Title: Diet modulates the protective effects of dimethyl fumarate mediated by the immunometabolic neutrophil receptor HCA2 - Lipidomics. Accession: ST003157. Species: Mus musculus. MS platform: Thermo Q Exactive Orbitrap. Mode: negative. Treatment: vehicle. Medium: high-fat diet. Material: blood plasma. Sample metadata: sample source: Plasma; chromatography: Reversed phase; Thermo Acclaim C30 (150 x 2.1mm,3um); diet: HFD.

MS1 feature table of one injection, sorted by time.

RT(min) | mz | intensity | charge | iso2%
14.28 | 1246.527 | 4.0e4 | 1 | -
14.32 | 892.648 | 5.4e5 | 1 | -
14.32 | 906.589 | 2.2e5 | 1 | 19
14.32 | 978.647 | 1.7e5 | - | -
14.32 | 875.691 | 1.2e5 | - | -
14.32 | 1046.635 | 1.0e5 | - | -
14.32 | 960.636 | 9.1e4 | 1 | -
14.32 | 1114.622 | 7.3e4 | - | -
14.32 | 748.533 | 7.1e4 | 1 | -
14.32 | 966.701 | 6.9e4 | 1 | -
14.32 | 830.635 | 6.3e4 | - | -
14.32 | 1182.609 | 5.6e4 | - | -
14.32 | 850.637 | 4.8e4 | - | -
14.32 | 1178.541 | 4.6e4 | 1 | -
14.32 | 922.658 | 4.1e4 | - | -
14.32 | 1164.601 | 3.2e4 | 1 | -
14.35 | 840.661 | 4.1e5 | 1 | -
14.35 | 794.655 | 2.0e5 | 1 | 12
14.35 | 854.676 | 7.0e4 | - | -
14.35 | 847.661 | 6.8e4 | - | -
14.35 | 1028.625 | 5.7e4 | 1 | -
14.35 | 1008.664 | 4.5e4 | - | -
14.35 | 913.669 | 4.4e4 | - | -
14.35 | 1096.613 | 4.0e4 | 1 | -
14.35 | 1318.584 | 3.5e4 | - | -
14.39 | 872.688 | 6.4e5 | 1 | 17
14.39 | 826.682 | 4.3e5 | 1 | 19
14.39 | 940.676 | 1.4e5 | 1 | 21
14.39 | 1225.820 | 1.0e5 | 1 | 26
14.39 | 889.678 | 7.1e4 | 1 | -
14.39 | 807.616 | 6.1e4 | - | -
14.39 | 876.628 | 4.1e4 | - | -
14.39 | 716.528 | 4.0e4 | - | -
14.42 | 734.501 | 1.2e5 | - | -
14.42 | 934.620 | 8.8e4 | 1 | -
14.42 | 841.617 | 7.3e4 | - | -
14.42 | 864.660 | 7.1e4 | 1 | -
14.42 | 1199.797 | 6.5e4 | 1 | -
14.42 | 1179.816 | 5.8e4 | 1 | -
14.42 | 874.867 | 4.3e4 | - | -
14.42 | 810.650 | 3.1e4 | - | -
14.46 | 866.632 | 6.7e5 | 1 | -
14.46 | 848.583 | 6.0e5 | 1 | 11
14.46 | 588.900 | 4.0e5 | 1 | -
14.46 | 655.338 | 3.3e5 | - | -
14.46 | 520.912 | 3.2e5 | 1 | -
14.46 | 916.571 | 3.0e5 | 1 | -
14.46 | 720.394 | 2.9e5 | - | -
14.46 | 984.558 | 2.7e5 | 1 | 17
14.46 | 656.888 | 2.5e5 | 1 | -
14.46 | 710.364 | 2.5e5 | - | -
14.46 | 1052.546 | 2.1e5 | 1 | -
14.46 | 734.446 | 2.0e5 | - | -
14.46 | 657.335 | 1.8e5 | - | -
14.46 | 1120.533 | 1.7e5 | 1 | 17
14.46 | 689.412 | 1.7e5 | - | -
14.46 | 602.916 | 1.7e5 | - | -
14.46 | 670.904 | 1.4e5 | - | -
14.46 | 534.928 | 1.3e5 | - | -
14.46 | 1188.520 | 1.2e5 | 1 | -
14.46 | 452.924 | 1.2e5 | - | -
14.46 | 702.547 | 9.5e4 | 1 | -
14.46 | 1256.508 | 9.4e4 | 1 | -
14.46 | 738.892 | 9.1e4 | - | -
14.46 | 394.892 | 7.8e4 | - | -
14.46 | 1324.494 | 7.7e4 | - | -
14.46 | 944.679 | 7.2e4 | 1 | -
14.46 | 578.871 | 6.7e4 | - | -
14.46 | 565.441 | 6.4e4 | - | -
14.46 | 646.860 | 5.9e4 | - | -
14.46 | 714.847 | 5.5e4 | - | -
14.46 | 510.883 | 5.3e4 | - | -
14.46 | 459.328 | 5.1e4 | - | -
14.46 | 632.927 | 4.8e4 | - | -
14.46 | 420.842 | 4.2e4 | - | -
14.46 | 582.883 | 4.0e4 | - | -
14.46 | 828.577 | 3.9e4 | - | -
14.46 | 928.839 | 3.7e4 | - | -
14.46 | 265.149 | 3.7e4 | - | -
14.46 | 592.461 | 3.3e4 | - | -
14.46 | 408.908 | 3.2e4 | - | -
14.46 | 537.903 | 3.2e4 | - | -
14.46 | 605.891 | 3.2e4 | - | -
14.51 | 792.616 | 6.2e5 | 1 | 11
14.51 | 724.876 | 2.0e5 | - | -
14.51 | 754.578 | 1.6e5 | 1 | -
14.51 | 1319.577 | 1.4e5 | 1 | -
14.51 | 742.579 | 1.2e5 | - | -
14.51 | 792.864 | 1.1e5 | - | -
14.51 | 378.155 | 9.9e4 | 1 | -
14.51 | 1387.564 | 9.8e4 | 1 | -
14.51 | 311.203 | 9.8e4 | - | -
14.51 | 316.949 | 8.5e4 | - | -
14.51 | 1455.552 | 8.3e4 | 1 | -
14.51 | 860.602 | 8.3e4 | 1 | -
14.51 | 732.594 | 7.9e4 | 1 | -
14.51 | 860.851 | 7.1e4 | - | -
14.51 | 384.936 | 6.1e4 | - | -
14.51 | 806.879 | 6.0e4 | - | -
14.51 | 466.940 | 5.4e4 | - | -
